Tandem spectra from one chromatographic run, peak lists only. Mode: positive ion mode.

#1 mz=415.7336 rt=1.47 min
Mass = 185.1643, 129.1008, 284.1201, 244.1276, 229.1553, 157.0965, 248.1599, 213.1619, 226.1165, 363.1865
RelativeIntensity = 100, 66, 45, 42, 42, 39, 38, 33, 25, 25

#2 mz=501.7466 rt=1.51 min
Mass = 244.0918, 187.0714, 159.0751, 178.0485, 173.1267, 129.1000, 143.1165, 133.0595, 244.1215, 273.1607
RelativeIntensity = 100, 84, 63, 47, 47, 37, 37, 33, 31, 29

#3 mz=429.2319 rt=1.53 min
Mass = 215.1393, 343.1642, 198.0914, 120.0809, 129.1036, 297.1568, 171.0817, 344.1648, 169.0958, 216.1423
RelativeIntensity = 100, 38, 32, 22, 15, 14, 13, 13, 12, 12

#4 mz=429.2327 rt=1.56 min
Mass = 215.1379, 343.1637, 198.0895, 196.0599, 216.1421, 185.0926, 120.0806, 208.0618, 202.0883, 391.1843
RelativeIntensity = 100, 44, 34, 25, 23, 20, 20, 19, 17, 17

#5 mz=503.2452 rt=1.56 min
Mass = 244.0918, 187.0693, 159.0763, 189.1252, 143.1176, 199.0696, 132.1029, 129.0655, 315.1260, 185.0893
RelativeIntensity = 100, 53, 33, 30, 30, 22, 22, 19, 19, 18

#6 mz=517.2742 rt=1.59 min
Mass = 215.1384, 110.0708, 211.1534, 187.1073, 201.1216, 129.1011, 326.0366, 93.0459, 167.0799, 327.2091
RelativeIntensity = 100, 45, 44, 33, 32, 30, 29, 28, 27, 27

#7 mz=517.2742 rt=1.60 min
Mass = 110.0703, 215.1388, 326.0366, 201.1255, 211.1564, 129.1033, 227.1001, 186.0830, 299.2188, 217.1183
RelativeIntensity = 100, 96, 42, 30, 25, 25, 24, 23, 22, 22

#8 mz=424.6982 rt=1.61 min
Mass = 120.0810, 343.1653, 198.0896, 264.1219, 228.1014, 343.2076, 391.1868, 255.1451, 136.0760, 150.0886
RelativeIntensity = 100, 86, 60, 49, 45, 43, 37, 32, 26, 25

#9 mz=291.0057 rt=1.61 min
Mass = 188.0690, 205.9900, 146.0621, 223.9990, 144.0807, 196.0058, 110.0706, 227.0428, 132.0810, 130.0630
RelativeIntensity = 100, 91, 82, 79, 56, 50, 46, 44, 39, 37

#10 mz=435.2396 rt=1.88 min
Mass = 230.0421, 203.0997, 183.1470, 120.0793, 244.1671, 325.1845, 147.1127, 208.0605, 231.0963, 396.2279
RelativeIntensity = 100, 64, 62, 61, 60, 43, 40, 35, 33, 29

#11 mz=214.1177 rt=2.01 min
Mass = 136.0386, 178.0500, 108.0437, 190.0169, 130.9800, 208.0284, 144.0776, 152.0674, 166.0161, 146.0647
RelativeIntensity = 100, 99, 92, 60, 44, 37, 26, 24, 22, 21

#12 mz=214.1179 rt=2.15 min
Mass = 178.0499, 136.0390, 168.0787, 190.0158, 208.0290, 148.9928, 108.0445, 130.9815, 166.0168, 185.0119
RelativeIntensity = 100, 97, 46, 39, 29, 27, 24, 22, 21, 16

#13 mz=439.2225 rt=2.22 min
Mass = 245.1854, 110.0711, 215.1386, 227.1029, 267.1090, 143.1165, 356.1456, 199.1084, 354.1717, 396.1513
RelativeIntensity = 100, 61, 43, 33, 32, 30, 30, 27, 26, 22

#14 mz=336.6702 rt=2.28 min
Mass = 170.0919, 124.0868, 136.0753, 188.0699, 281.1237, 146.0589, 110.0711, 263.1168, 299.1327, 109.0753
RelativeIntensity = 100, 97, 45, 27, 25, 23, 21, 19, 19, 18

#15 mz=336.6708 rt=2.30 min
Mass = 170.0925, 136.0757, 124.0870, 188.0691, 119.0501, 129.1015, 281.1214, 146.0588, 263.1111, 110.0714
RelativeIntensity = 100, 89, 54, 35, 33, 28, 28, 27, 26, 23

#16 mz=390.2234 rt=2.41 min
Mass = 110.0707, 129.1014, 120.0811, 324.1277, 157.0932, 188.0716, 195.0840, 225.0959, 304.1411, 309.1548
RelativeIntensity = 100, 93, 51, 44, 34, 29, 29, 28, 27, 27

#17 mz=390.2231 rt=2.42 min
Mass = 110.0704, 129.1006, 324.1304, 296.1351, 120.0801, 209.1001, 203.1017, 306.1190, 207.1123, 304.1396
RelativeIntensity = 100, 69, 59, 51, 51, 41, 38, 38, 38, 37

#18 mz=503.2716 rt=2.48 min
Mass = 127.0869, 155.0816, 244.1292, 147.0753, 156.0832, 201.1255, 203.1009, 129.1009, 195.1128, 438.2358
RelativeIntensity = 100, 84, 52, 32, 27, 25, 24, 23, 22, 22

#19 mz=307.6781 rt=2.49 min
Mass = 110.0712, 120.0815, 223.1559, 158.0587, 111.0717, 178.1317, 156.0774, 130.0645, 175.1240, 146.0238
RelativeIntensity = 100, 53, 41, 39, 33, 30, 28, 28, 27, 26

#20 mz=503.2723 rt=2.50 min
Mass = 127.0869, 155.0813, 244.1279, 341.1772, 458.7510, 147.0764, 498.2725, 252.1342, 254.1619, 130.0490
RelativeIntensity = 100, 91, 79, 44, 37, 29, 28, 25, 24, 21

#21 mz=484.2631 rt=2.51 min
Mass = 244.1294, 187.1080, 458.7540, 130.0478, 341.1807, 254.1627, 227.1031, 229.1569, 215.1378, 110.0706
RelativeIntensity = 100, 66, 66, 52, 52, 51, 49, 46, 45, 42

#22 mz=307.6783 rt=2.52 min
Mass = 110.0718, 156.0784, 158.0597, 178.1338, 223.1547, 120.0808, 264.1727, 115.0845, 272.0897, 251.1486
RelativeIntensity = 100, 36, 35, 33, 27, 26, 22, 21, 21, 19

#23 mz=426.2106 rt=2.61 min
Mass = 244.1647, 217.0815, 237.1228, 136.0754, 147.1124, 181.0607, 245.0769, 129.1021, 245.1678, 130.0865
RelativeIntensity = 100, 58, 51, 46, 30, 28, 19, 17, 15, 14

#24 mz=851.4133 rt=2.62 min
Mass = 851.4105, 244.1649, 346.1238, 328.1137, 491.1760, 509.1866, 245.0765, 245.1698, 510.1852, 147.1124
RelativeIntensity = 100, 86, 61, 41, 33, 30, 28, 20, 17, 17

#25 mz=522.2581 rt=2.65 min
Mass = 183.1495, 120.0804, 227.0661, 211.1414, 311.1223, 233.1643, 136.0764, 261.1593, 244.0917, 243.1322
RelativeIntensity = 100, 78, 60, 55, 54, 54, 49, 42, 40, 33

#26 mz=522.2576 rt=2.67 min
Mass = 183.1497, 233.1640, 120.0804, 136.0751, 244.0913, 311.1235, 227.0654, 261.1587, 211.1430, 215.1399
RelativeIntensity = 100, 92, 88, 80, 64, 57, 54, 40, 36, 22

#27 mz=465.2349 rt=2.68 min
Mass = 318.1654, 120.0805, 199.1079, 129.1028, 110.0707, 245.1275, 217.1288, 171.1148, 256.1288, 221.1140
RelativeIntensity = 100, 92, 92, 78, 74, 64, 62, 60, 51, 43

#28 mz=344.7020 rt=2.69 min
Mass = 148.0387, 166.0495, 201.1221, 307.0695, 187.1079, 187.1435, 255.1081, 149.0417, 120.0434, 325.0839
RelativeIntensity = 100, 50, 39, 34, 26, 25, 20, 12, 11, 10

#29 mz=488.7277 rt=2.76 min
Mass = 120.0807, 242.1118, 255.1443, 343.2070, 185.0909, 175.1179, 177.1012, 272.1698, 260.1222, 458.2353
RelativeIntensity = 100, 41, 39, 33, 22, 18, 18, 18, 17, 17

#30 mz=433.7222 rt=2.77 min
Mass = 110.0710, 143.1172, 348.1676, 365.1921, 182.1283, 213.0871, 132.1017, 347.1816, 183.1118, 210.1231
RelativeIntensity = 100, 63, 53, 44, 40, 38, 36, 32, 31, 23

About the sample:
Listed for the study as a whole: Homo sapiens, Rattus norvegicus
Mass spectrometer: maXis
Preparation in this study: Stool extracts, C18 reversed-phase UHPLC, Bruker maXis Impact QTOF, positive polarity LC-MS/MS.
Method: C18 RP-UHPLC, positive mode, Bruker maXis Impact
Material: stool
Data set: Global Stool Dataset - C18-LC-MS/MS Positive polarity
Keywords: Stool
